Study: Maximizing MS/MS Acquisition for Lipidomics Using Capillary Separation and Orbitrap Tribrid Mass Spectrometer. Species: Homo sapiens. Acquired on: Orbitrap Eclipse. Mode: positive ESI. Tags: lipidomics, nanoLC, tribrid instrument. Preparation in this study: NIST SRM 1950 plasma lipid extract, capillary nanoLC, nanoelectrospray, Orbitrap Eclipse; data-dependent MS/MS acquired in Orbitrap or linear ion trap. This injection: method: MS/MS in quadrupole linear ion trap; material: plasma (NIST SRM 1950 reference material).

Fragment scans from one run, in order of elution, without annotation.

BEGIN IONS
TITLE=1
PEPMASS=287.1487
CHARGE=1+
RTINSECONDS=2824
269.0951 46
245.1560 16
217.1291 20
213.0660 21
163.0710 21
160.9220 17
146.9970 16
135.0740 18
124.9581 22
123.0340 16
120.9801 16
111.0411 41
106.9730 18
98.9420 100
95.0081 22
93.0700 19
80.9630 20
72.9661 19
71.0000 22
62.9520 24
57.0400 34
54.9200 37
END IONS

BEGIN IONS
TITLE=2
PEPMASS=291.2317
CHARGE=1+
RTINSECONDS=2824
275.8430 7
273.2900 26
245.1040 8
243.2901 7
235.1430 7
231.1310 17
221.1691 7
197.0280 36
179.0570 16
177.0110 7
161.0370 7
157.0230 8
149.0691 7
122.9570 20
121.0070 100
105.0560 22
97.0450 7
95.0370 9
89.0890 10
69.0411 10
58.9800 10
56.9630 33
END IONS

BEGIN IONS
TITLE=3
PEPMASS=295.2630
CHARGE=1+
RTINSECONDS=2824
277.1090 4
249.1530 3
227.0150 17
224.9790 100
221.1850 3
91.0301 24
73.0270 22
57.0381 13
END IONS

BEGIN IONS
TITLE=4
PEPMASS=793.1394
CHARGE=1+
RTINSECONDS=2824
776.2850 54
641.8680 60
581.9220 83
555.6470 46
549.9930 43
548.7971 95
514.9340 52
490.0700 33
480.8720 43
466.9020 54
438.7040 50
426.7750 44
408.9400 50
397.4741 52
363.0201 42
341.3910 42
329.7030 43
325.2900 37
316.2831 100
315.3000 44
287.1071 40
184.0050 81
END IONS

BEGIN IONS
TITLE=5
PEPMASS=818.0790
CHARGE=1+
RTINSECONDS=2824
747.1850 10
740.2190 19
585.1790 20
552.9871 62
526.8190 14
526.1191 12
523.9670 9
510.8120 19
504.8770 19
494.0320 17
484.8470 26
479.8500 12
471.4630 13
468.7740 24
429.0580 16
426.6681 10
384.4171 13
360.1550 11
356.6711 10
355.4120 29
236.0550 11
183.9480 100
END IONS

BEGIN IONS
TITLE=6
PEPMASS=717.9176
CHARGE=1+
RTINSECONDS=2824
658.9150 42
658.4401 43
609.0580 53
566.8600 57
545.8391 43
538.9310 62
525.7500 63
524.5750 67
513.9700 76
513.5530 42
511.7710 54
499.7740 48
497.7231 41
497.0581 57
470.8470 51
401.7040 55
387.6511 78
386.7591 46
386.0041 42
384.7271 43
183.9980 89
88.0510 100
END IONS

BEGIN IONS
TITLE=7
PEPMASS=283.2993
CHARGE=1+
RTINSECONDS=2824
142.0540 100
88.1060 37
54.9781 11
END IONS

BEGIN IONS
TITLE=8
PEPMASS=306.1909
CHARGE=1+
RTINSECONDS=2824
288.1181 11
271.2710 5
264.0480 7
260.2501 4
250.2871 4
217.9860 4
215.9501 5
204.0790 4
171.9571 4
164.0130 6
159.9790 4
113.0391 12
109.1410 6
99.0061 100
96.9210 8
88.9791 4
88.0640 85
74.0190 4
73.0350 15
69.0910 4
56.9160 11
55.0130 13
END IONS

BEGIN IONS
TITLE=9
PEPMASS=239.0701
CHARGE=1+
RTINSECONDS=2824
221.0730 100
202.9100 10
193.0070 11
183.1870 14
169.0780 13
163.1120 24
148.9471 15
137.0871 14
133.0871 26
122.9681 24
121.1380 13
109.0470 24
105.1290 68
94.9451 32
91.0950 98
89.0280 57
83.0280 16
80.9830 13
72.9580 36
69.0201 14
58.8870 13
56.9571 51
END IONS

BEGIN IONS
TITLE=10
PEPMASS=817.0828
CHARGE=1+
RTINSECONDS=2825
635.3160 9
584.1111 12
577.8580 9
567.5630 7
524.8000 10
521.1480 7
510.2090 8
509.8980 14
492.6911 11
483.5791 10
480.9380 7
479.4010 9
470.8160 11
468.6731 9
452.9980 11
431.3501 10
383.6561 15
356.7210 15
224.9820 10
193.1440 7
184.9530 13
184.0491 100
END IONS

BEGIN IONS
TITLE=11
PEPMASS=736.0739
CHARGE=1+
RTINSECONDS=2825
657.9280 100
634.1151 33
622.0610 43
620.8260 65
619.2681 40
618.7961 47
583.9191 58
551.9200 86
542.9841 30
524.8810 81
524.5441 34
510.9030 31
509.9640 93
487.8570 38
487.0980 36
481.9581 50
468.9411 48
467.7720 84
398.6800 38
383.9840 40
355.6670 45
88.1150 51
END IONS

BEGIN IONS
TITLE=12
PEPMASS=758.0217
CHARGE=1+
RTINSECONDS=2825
552.9440 6
525.9421 5
510.9380 6
503.1250 8
429.1450 11
426.8060 6
425.8800 3
415.0500 15
384.8250 5
358.9670 17
355.1430 13
344.9190 7
298.9680 51
298.3011 4
281.1210 4
239.0600 9
224.9420 5
221.0780 5
184.0840 100
167.0020 7
149.0490 9
72.9450 6
END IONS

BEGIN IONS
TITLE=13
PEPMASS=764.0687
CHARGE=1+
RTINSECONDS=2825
630.7370 30
623.1400 25
621.6981 20
620.9180 72
620.5471 28
603.8230 34
579.2080 28
552.7610 28
538.9940 22
525.9371 43
512.2271 20
511.1561 44
509.1521 25
490.4000 23
469.7450 100
442.6951 20
419.0730 32
412.7030 27
401.2780 38
354.7440 26
287.3170 23
244.8100 19
END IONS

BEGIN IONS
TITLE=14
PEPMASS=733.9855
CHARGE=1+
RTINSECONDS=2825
715.9330 29
655.9200 16
585.4050 16
578.9510 19
567.6730 16
550.0360 51
543.1360 20
542.8160 18
527.2661 18
522.8690 19
514.8970 22
514.5090 21
510.7840 37
474.2790 15
469.1001 23
384.8560 18
383.2521 16
357.0420 16
281.9220 14
184.0581 30
102.1030 100
74.0710 23
END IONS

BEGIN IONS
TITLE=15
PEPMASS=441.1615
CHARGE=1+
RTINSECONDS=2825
403.9040 6
399.8030 45
382.3541 11
371.8741 49
357.9700 17
356.9921 8
355.9051 8
353.0880 20
351.8860 10
227.1071 4
221.2211 4
217.2560 6
159.0141 5
127.1311 5
117.1081 21
103.0371 7
99.9210 17
98.9641 42
88.1111 100
74.0550 7
60.0270 17
58.9770 37
END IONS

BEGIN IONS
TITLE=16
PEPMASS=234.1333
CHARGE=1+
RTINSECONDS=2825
217.0050 92
216.0401 8
206.0651 6
198.8831 7
178.0460 4
173.0780 100
155.0311 65
149.0640 3
129.0230 13
122.0351 6
111.0160 43
109.9800 3
107.0161 3
105.1211 3
101.0601 11
98.9380 6
93.1050 6
89.0711 9
84.9820 3
83.0250 14
56.9430 16
54.9660 11
END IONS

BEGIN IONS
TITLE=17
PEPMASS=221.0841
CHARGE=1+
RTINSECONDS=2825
209.0141 5
176.9671 6
149.0060 100
145.0570 3
109.0351 3
92.9700 8
91.0241 16
75.0780 8
72.9821 16
57.0661 5
END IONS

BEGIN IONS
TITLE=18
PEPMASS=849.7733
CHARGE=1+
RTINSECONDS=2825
666.5870 9
630.4850 7
604.4920 15
578.6021 41
577.5461 19
576.8320 19
576.4410 100
575.5350 44
552.8560 7
552.4970 23
551.7701 7
550.5160 87
549.6790 20
549.3361 15
471.2680 8
240.0020 10
184.0810 38
123.0540 9
110.9010 8
110.0051 11
104.0740 9
95.0140 8
END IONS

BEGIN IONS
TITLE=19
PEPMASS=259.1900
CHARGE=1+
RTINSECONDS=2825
241.1070 27
231.1001 29
217.1670 46
203.1440 46
174.9470 29
160.9471 36
159.0451 38
146.9720 42
128.9320 64
123.0750 100
121.0760 49
119.0891 45
111.0841 80
107.0940 27
105.0560 29
101.0021 43
99.0030 36
80.9611 37
71.0170 26
69.0250 44
56.9580 65
54.9481 39
END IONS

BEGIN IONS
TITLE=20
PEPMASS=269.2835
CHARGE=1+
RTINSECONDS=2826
213.1480 6
209.0941 3
124.9970 4
109.0730 3
99.0650 100
97.0490 6
95.0690 3
85.1120 3
83.0690 9
81.0070 7
71.0240 5
68.9921 8
56.9411 12
54.9321 30
END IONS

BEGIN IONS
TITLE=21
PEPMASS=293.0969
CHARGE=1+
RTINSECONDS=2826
275.3351 11
251.1310 4
237.1181 4
232.9110 4
205.0190 3
201.2091 4
196.9650 5
193.0760 5
191.0620 6
180.8790 5
149.0861 27
137.1110 4
134.9970 8
123.0311 98
107.1080 6
100.9530 100
97.0780 4
94.9620 3
83.0621 6
71.0230 5
67.0341 4
59.0521 15
END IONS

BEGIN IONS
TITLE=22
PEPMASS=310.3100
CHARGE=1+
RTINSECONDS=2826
293.1991 8
292.1421 6
275.3281 14
265.0861 10
250.0511 8
209.1890 8
148.9280 12
135.1041 16
122.9831 10
111.0770 8
109.0990 13
107.0191 7
102.0740 8
101.0810 100
97.0700 10
88.0520 18
84.9610 6
83.0030 11
81.0850 11
69.0070 15
59.0120 40
56.9200 12
END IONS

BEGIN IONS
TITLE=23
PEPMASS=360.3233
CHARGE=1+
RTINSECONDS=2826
341.2040 13
270.3010 9
269.9840 13
269.1060 5
226.1880 4
225.0640 3
170.9020 4
137.0770 3
123.1330 3
109.1430 6
100.0510 39
99.0370 100
97.0061 7
94.9411 8
91.0920 4
85.0611 4
83.0550 4
81.0831 5
72.9910 7
70.9721 5
56.8920 16
END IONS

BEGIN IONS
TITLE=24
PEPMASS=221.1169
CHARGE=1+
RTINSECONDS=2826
204.1411 6
194.1000 4
180.0720 7
165.9270 10
162.0720 8
157.9880 3
138.0481 5
109.9720 3
106.0121 4
105.0350 5
96.0640 3
95.1030 7
92.0710 47
91.0100 89
88.1160 10
86.9800 10
74.9320 5
74.0171 61
72.9351 100
56.9960 9
END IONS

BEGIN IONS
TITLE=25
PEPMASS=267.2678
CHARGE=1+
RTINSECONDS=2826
249.2301 17
225.1710 11
207.0320 13
178.9730 11
165.0600 13
151.0590 13
149.0381 22
147.1171 13
137.0660 13
133.0470 15
123.1131 21
119.0820 14
111.0470 15
109.0780 29
99.0220 24
97.0701 23
95.0981 18
82.9540 13
80.9430 15
71.0610 14
69.0480 22
57.0261 100
END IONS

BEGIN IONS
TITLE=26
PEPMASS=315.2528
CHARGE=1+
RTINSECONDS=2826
226.9820 13
226.0850 34
225.0950 16
203.1891 77
185.1040 25
159.0071 12
151.0040 11
148.9850 43
139.1020 100
121.0191 52
111.1300 18
97.0780 21
95.0460 13
93.0930 17
92.0630 30
91.0620 44
83.0700 8
81.0161 27
71.0530 39
69.0070 20
56.9751 38
54.9551 27
END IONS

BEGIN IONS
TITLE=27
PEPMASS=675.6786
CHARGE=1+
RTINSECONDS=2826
552.0051 62
550.9351 6
524.9000 36
509.8280 56
482.8340 13
467.9020 58
440.6710 15
425.8460 46
400.0331 7
399.7310 11
398.8240 24
383.7390 40
369.3521 100
356.9260 7
355.8170 19
259.2600 7
184.0220 20
160.9780 14
148.9960 6
147.0620 7
135.0440 6
95.0590 8
END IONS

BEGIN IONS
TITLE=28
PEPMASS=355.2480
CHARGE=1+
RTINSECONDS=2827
285.0210 100
277.0540 9
268.9791 16
267.1190 9
249.1361 16
239.0361 3
231.1230 3
221.1440 7
197.1011 4
193.0970 4
175.1700 3
164.9950 3
149.0010 5
123.1080 3
109.0621 4
95.0250 3
91.0720 52
72.9861 57
56.9211 19
END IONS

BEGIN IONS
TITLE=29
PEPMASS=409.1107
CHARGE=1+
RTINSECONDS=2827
391.1710 7
382.6721 4
373.0980 4
356.8291 8
352.7560 7
279.8750 4
271.0550 77
246.9780 3
228.9400 100
101.0650 4
85.1220 3
68.9571 4
END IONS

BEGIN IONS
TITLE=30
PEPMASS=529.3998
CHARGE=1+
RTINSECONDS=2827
511.7450 5
511.3741 10
184.0981 78
103.0910 27
102.1011 100
88.0860 4
86.0920 4
85.1000 4
END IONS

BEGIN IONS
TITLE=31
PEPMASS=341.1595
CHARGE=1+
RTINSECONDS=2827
325.0240 41
323.3851 3
285.3560 6
284.9510 3
225.1850 3
175.0450 4
99.0451 100
97.1260 4
95.1040 8
90.9581 96
85.0450 7
83.0740 6
80.9091 5
72.9680 93
70.9840 13
66.9830 4
56.9330 15
54.9371 18
END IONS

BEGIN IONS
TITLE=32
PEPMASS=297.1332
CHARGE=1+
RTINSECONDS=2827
283.0510 10
280.9930 13
279.0430 7
229.1910 7
228.8800 7
227.0580 100
226.0780 14
225.7660 6
224.9650 36
111.0170 9
97.1231 13
93.0121 8
91.0090 25
85.1130 14
83.1151 10
81.0130 16
75.0790 9
72.9920 21
71.0180 13
68.9960 14
56.9650 25
54.9080 26
END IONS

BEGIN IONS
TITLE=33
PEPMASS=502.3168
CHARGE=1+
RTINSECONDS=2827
415.0291 3
308.2820 6
102.0361 11
88.0370 100
73.9961 11
END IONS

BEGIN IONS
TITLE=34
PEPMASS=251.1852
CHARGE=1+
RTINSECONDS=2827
235.1221 87
234.2800 72
233.8880 25
224.2741 43
207.1680 14
206.1520 21
196.0060 79
192.0561 13
163.0390 17
151.1071 16
149.9300 50
149.1081 15
140.0670 14
121.0401 22
120.0921 17
102.0810 54
101.0740 50
96.0450 28
87.8940 13
60.0190 35
58.9870 100
56.9931 67
END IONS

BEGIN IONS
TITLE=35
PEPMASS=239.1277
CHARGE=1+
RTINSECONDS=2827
221.1440 100
211.0540 13
197.1440 11
193.0621 15
178.9781 11
165.0861 23
162.9960 14
160.9341 13
133.1201 16
123.0690 14
105.0530 48
95.0940 20
90.9650 85
89.0480 47
83.0700 12
80.9911 17
72.9341 49
71.0501 16
69.0320 12
58.9620 15
57.0341 49
54.9690 11
END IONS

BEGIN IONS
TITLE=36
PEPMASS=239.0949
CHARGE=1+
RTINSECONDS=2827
222.0291 100
195.0490 22
194.1231 16
180.1860 15
158.1330 33
155.9420 14
139.0481 26
134.1440 13
124.9331 21
124.1100 14
121.0830 19
109.0980 13
105.0070 18
97.1070 13
95.1190 14
91.0060 39
90.1160 23
88.8911 13
73.9321 17
72.9820 28
68.8800 21
57.0480 35
END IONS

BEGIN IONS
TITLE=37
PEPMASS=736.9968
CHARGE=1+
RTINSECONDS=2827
658.1871 5
620.9100 10
615.7610 7
584.0340 8
556.5740 5
553.0590 4
551.9531 13
532.1460 4
524.8180 9
514.8280 4
513.1780 5
509.8250 7
497.9030 5
496.8031 8
482.8641 5
467.9951 9
425.8200 5
383.7410 5
103.1001 4
102.1200 100
88.1020 14
74.1051 25
END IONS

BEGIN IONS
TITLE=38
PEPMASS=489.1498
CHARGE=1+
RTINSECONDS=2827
443.2431 10
433.2160 14
419.1660 51
418.8170 84
418.3170 14
411.0640 48
407.1960 12
400.9601 27
396.0230 13
393.0280 24
385.0911 11
377.1660 13
224.9420 10
214.8150 14
191.1800 9
183.9811 19
122.8721 42
119.0561 11
105.0591 100
90.9441 13
73.9640 16
72.9740 18
END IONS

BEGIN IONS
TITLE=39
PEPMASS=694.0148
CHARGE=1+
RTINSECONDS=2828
633.9080 14
587.9070 8
584.0350 34
556.7980 6
552.0020 100
551.1360 5
524.9611 31
524.4020 5
523.9611 8
509.9690 48
496.8270 5
483.0260 8
481.8841 6
467.8460 28
441.7740 6
440.8100 8
439.8641 9
425.7520 40
399.9370 5
398.7740 11
383.8361 20
355.7360 11
END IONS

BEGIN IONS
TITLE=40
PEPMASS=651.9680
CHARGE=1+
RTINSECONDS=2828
583.9371 18
557.3550 7
556.8220 9
552.0040 100
524.9921 41
509.8800 67
483.7780 9
482.8600 10
482.0260 4
468.2510 4
467.8560 35
441.7240 4
440.9730 8
426.0860 12
425.6910 36
399.8370 10
398.9190 6
384.2930 6
383.7310 32
356.2161 4
355.7060 6
265.1811 3
END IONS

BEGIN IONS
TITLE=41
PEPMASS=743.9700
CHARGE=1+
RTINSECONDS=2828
701.8730 18
621.4520 7
620.9120 100
578.8340 8
538.9680 67
525.8030 13
512.3560 6
511.8430 61
496.8960 42
484.2321 6
469.6620 35
454.8770 42
428.0901 9
427.6740 12
412.7920 38
400.9701 5
399.9120 14
384.9940 17
356.7340 5
354.7730 5
299.0131 5
184.0540 5
END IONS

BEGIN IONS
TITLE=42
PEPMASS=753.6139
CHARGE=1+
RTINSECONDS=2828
570.6520 5
186.0400 8
185.0011 30
184.0150 100
86.0700 5
END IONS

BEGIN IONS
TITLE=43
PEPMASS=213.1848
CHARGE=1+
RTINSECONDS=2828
195.0791 27
171.0881 30
156.9880 16
143.1050 14
141.0760 24
135.1701 15
127.0841 14
126.0920 14
125.0541 17
121.0080 17
111.1121 15
107.1290 16
99.0420 40
97.0550 26
92.9920 15
85.0140 17
82.9950 17
81.0460 29
71.0810 19
69.0731 100
56.9640 70
54.9180 53
END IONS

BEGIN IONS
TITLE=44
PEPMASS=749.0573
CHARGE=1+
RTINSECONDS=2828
628.9830 4
603.6780 3
554.9160 4
543.8990 5
500.9990 3
440.7140 5
426.8370 4
424.6630 5
413.4741 4
358.0911 4
300.8990 3
187.0120 4
88.1100 100
END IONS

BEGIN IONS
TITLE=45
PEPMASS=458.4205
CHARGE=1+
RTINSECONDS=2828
440.5100 9
416.2510 19
412.2201 7
405.4011 7
402.9091 7
386.9701 9
358.8210 12
351.8231 7
311.2630 8
292.7020 11
265.0430 8
203.0600 25
185.1251 11
180.8560 10
157.1841 8
153.0331 16
127.0920 58
122.9650 11
109.0670 16
107.0191 6
88.0580 100
71.0041 10
END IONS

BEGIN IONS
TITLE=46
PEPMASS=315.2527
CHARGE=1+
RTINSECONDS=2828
298.1000 39
260.0610 59
228.0570 35
225.0150 35
216.1930 35
215.8411 55
203.8591 39
202.9900 37
158.9040 38
140.1000 60
139.1291 43
135.1511 47
123.1021 41
114.1001 34
97.0430 33
88.0740 78
85.0310 60
82.9850 65
81.1120 47
71.0700 100
57.0350 48
54.9080 62
END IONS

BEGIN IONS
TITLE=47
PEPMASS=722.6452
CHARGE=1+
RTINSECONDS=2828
704.5941 6
686.8140 6
669.4880 5
663.2890 7
621.5870 4
607.5050 9
598.5760 12
551.3220 4
549.7670 5
531.7870 6
515.4460 6
396.7160 4
396.3240 5
386.1031 4
360.7900 4
196.8810 4
184.1710 12
146.8080 7
120.9481 5
119.0060 4
89.0940 5
73.9910 100
END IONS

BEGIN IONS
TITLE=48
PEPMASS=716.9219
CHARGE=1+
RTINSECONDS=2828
606.9580 30
592.9300 26
580.0400 50
579.6960 25
565.7891 23
564.8730 27
543.7991 31
537.9780 23
522.6890 41
515.8520 25
511.8960 100
510.8160 32
484.8820 33
469.9400 56
442.8280 27
441.7950 24
427.7860 88
426.8360 27
400.7281 29
399.9271 21
385.8311 53
384.7140 38
END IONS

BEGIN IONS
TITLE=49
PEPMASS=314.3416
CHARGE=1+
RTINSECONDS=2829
225.1071 82
150.0270 29
148.9220 38
99.0571 10
92.0790 54
91.1080 100
81.0881 38
79.0261 4
56.8970 6
END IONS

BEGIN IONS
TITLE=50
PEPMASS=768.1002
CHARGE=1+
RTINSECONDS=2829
685.1440 14
684.1400 11
645.0420 14
627.6150 16
588.8460 12
584.9840 19
553.2660 12
552.8890 53
539.6040 19
529.5591 11
525.7661 18
511.1421 24
510.7460 20
468.7450 33
426.8700 13
421.4140 12
370.8951 14
356.7881 16
184.0771 100
102.1210 21
96.9550 12
74.0060 17
END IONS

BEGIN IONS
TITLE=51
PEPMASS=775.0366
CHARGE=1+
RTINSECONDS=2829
715.1280 27
714.7630 14
604.9770 24
590.9840 10
577.9220 30
563.6951 13
552.0080 13
541.8470 29
535.9230 7
514.9600 8
513.9190 24
513.4991 13
509.9580 54
482.8770 14
467.8730 26
466.8451 7
440.7890 13
425.7401 31
383.6710 22
355.9890 7
315.3800 100
314.3510 45
END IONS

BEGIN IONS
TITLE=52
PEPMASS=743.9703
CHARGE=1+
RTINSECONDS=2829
621.8880 100
620.8000 21
579.8221 33
539.8540 94
539.0421 18
538.7220 17
526.8760 22
513.2700 25
512.7321 89
511.7891 31
497.9920 38
470.6770 29
469.7640 22
456.1681 30
455.7220 26
429.0410 15
413.7081 39
412.7241 21
400.9350 20
184.0640 45
97.0560 25
82.9890 21
END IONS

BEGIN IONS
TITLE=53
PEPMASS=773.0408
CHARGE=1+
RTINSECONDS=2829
713.0211 53
603.0970 33
589.3280 20
588.9360 34
575.9840 34
561.9560 19
539.8790 42
512.8420 24
512.0131 23
507.8800 59
480.9311 24
465.8460 45
423.7690 34
381.8340 29
298.9990 32
294.9451 20
240.0830 31
239.0530 100
225.8950 26
224.9610 33
221.9571 23
221.0650 46
END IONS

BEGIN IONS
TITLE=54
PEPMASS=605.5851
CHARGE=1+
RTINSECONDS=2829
570.6390 100
563.8890 14
542.0301 12
521.9270 10
514.7870 9
415.8961 7
387.8881 9
346.1750 53
299.2470 67
266.9961 8
265.1660 33
225.1981 9
151.0980 7
149.1341 12
137.1430 8
109.0950 14
97.0810 15
95.0981 36
85.0070 18
81.0590 14
69.0791 22
66.9270 11
END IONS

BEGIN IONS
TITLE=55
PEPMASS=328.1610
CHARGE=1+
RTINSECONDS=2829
252.1260 4
239.1120 100
234.0081 4
232.9931 5
230.1031 4
227.1760 5
225.2540 11
224.9510 30
221.0710 87
216.2250 3
174.9210 3
153.0270 5
148.8950 5
102.0570 5
99.0551 23
95.0561 6
91.1190 5
88.0290 4
73.0080 10
71.0060 6
56.8930 11
END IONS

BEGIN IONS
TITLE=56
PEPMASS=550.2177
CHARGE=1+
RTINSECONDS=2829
511.1151 10
510.7240 6
468.8450 46
426.8521 58
425.7010 4
384.7680 100
384.1430 5
372.1270 5
356.9800 13
299.0120 4
298.0430 3
241.1261 6
240.0520 8
238.9880 8
225.9540 3
225.0930 6
223.9760 4
223.1450 5
222.0150 3
221.0520 5
148.9000 3
END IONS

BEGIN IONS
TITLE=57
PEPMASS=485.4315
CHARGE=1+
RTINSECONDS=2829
442.9280 8
429.4921 13
401.9940 21
384.8761 16
373.9900 30
373.2250 10
357.8050 51
356.9910 15
354.3080 9
284.2340 19
242.2191 7
202.1160 14
194.9741 6
184.0841 10
178.1111 6
169.1000 10
123.1240 15
102.1090 100
85.1031 7
84.1020 9
83.0840 7
59.0120 71
END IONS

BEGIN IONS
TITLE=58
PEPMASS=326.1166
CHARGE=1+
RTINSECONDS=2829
284.1151 4
241.9861 100
183.0510 6
146.9420 4
123.1620 4
121.1520 6
96.9630 3
89.0610 5
88.0940 11
85.1030 6
70.9991 7
58.9591 33
56.9880 11
END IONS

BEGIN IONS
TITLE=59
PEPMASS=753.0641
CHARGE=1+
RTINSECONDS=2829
735.1910 6
707.4700 3
633.2581 9
632.9120 9
632.4650 4
584.9540 4
559.7580 3
553.1090 8
552.7791 10
510.8651 7
495.5320 4
482.7971 6
469.0720 4
464.6890 4
426.9500 4
384.7531 7
370.6660 3
264.3180 3
184.1151 100
102.1191 10
88.0860 20
83.0221 5
END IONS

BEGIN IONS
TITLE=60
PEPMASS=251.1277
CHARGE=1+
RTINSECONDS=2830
233.0730 11
177.2090 3
153.0000 4
148.9660 21
120.1180 7
117.1440 4
98.9540 21
95.0390 11
58.9911 100
END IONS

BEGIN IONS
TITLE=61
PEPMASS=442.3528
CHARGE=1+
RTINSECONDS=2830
400.4650 8
382.1490 10
372.8420 5
358.7960 4
356.7880 14
353.8800 8
353.0730 31
351.9320 5
340.1530 4
335.0791 6
272.2431 5
175.0530 7
117.0981 13
115.0270 7
100.0780 18
98.9910 82
88.0930 100
74.0030 7
71.1050 7
60.0440 13
58.9570 26
56.9981 8
END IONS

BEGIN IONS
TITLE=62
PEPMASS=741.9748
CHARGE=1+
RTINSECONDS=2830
697.2630 16
677.0491 14
662.8511 18
617.7910 85
575.7310 38
535.8870 100
528.9570 33
508.9780 29
495.4520 38
493.8940 44
493.5360 29
451.9870 22
424.6721 34
423.6920 17
381.7350 20
313.1471 14
202.1430 15
186.0170 17
184.9930 20
184.1041 77
149.0630 15
101.9870 22
END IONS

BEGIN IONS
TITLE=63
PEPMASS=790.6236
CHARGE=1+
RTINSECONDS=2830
773.0530 5
731.5620 5
607.5601 3
533.9950 3
186.0231 7
185.0901 23
184.0760 100
142.1520 7
70.9880 4
END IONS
